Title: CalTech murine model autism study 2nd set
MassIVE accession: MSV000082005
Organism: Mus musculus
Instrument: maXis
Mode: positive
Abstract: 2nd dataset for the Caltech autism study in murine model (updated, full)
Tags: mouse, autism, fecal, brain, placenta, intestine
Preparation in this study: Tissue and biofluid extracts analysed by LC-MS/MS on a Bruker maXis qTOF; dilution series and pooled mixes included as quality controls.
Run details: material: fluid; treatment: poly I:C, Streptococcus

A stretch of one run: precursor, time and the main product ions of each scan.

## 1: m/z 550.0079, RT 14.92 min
strong (>30%): 526.992 527.493
medium (5-30%): 115.961 131.972 133.970 525.999 526.498 527.993 538.009 538.499 539.012
weak (<5%): 95.010 151.981 202.965 247.933 250.910 470.987

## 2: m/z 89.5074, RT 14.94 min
strong (>30%): 87.004
medium (5-30%): 77.999 86.006

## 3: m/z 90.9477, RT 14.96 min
strong (>30%): 87.004
medium (5-30%): 78.000 81.940 86.006 88.951 90.949

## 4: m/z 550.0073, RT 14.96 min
strong (>30%): 527.000 527.497 538.503 539.002
medium (5-30%): 95.009 115.960 128.962 133.971 151.984 165.940 202.956 247.809 323.953 328.802 330.955 341.933 367.280 426.443 483.004 493.761 508.084 518.668 523.779 526.404 526.946 528.232 536.006 537.503

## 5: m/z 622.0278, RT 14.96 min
strong (>30%): 622.033
medium (5-30%): 83.999 203.963 204.969 206.970 212.902 243.939 249.920 274.933 290.932 329.969 331.955
weak (<5%): 149.988 180.949 185.948 224.960 227.933 234.862 244.915 248.908 282.865 287.947 311.947 332.929 336.958 393.969 413.966 540.004

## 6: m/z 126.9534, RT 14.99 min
strong (>30%): 84.960
medium (5-30%): 74.938 91.956 101.939 102.945 103.952 114.975 115.943 115.961 116.930 116.971 117.972 118.969 120.958 120.980
weak (<5%): 97.932 126.954

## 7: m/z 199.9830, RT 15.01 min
strong (>30%): 90.947 128.950 135.943 146.962 153.955 158.960 176.971 178.975
medium (5-30%): 89.941 105.955 106.998 108.976 114.948 114.969 116.973 117.939 123.969 125.959 126.954 129.948 153.120 155.955 156.968 159.964 160.954 176.006 177.980 188.001

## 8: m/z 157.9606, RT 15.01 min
strong (>30%): 97.968 113.963 114.971 128.951 135.947 149.988
medium (5-30%): 74.933 90.946 96.971 105.954 107.949 110.069 114.954 115.957 115.979 117.937 118.941 125.003 125.955 126.957 131.973 132.974 134.980 136.952 141.964 144.964 146.966 153.951

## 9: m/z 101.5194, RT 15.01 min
strong (>30%): 79.018 88.005 88.023 89.004 90.947 97.010
medium (5-30%): 74.935 76.931 84.957 90.962 94.012 94.940 97.029 98.006 98.044 98.941 99.014 99.950
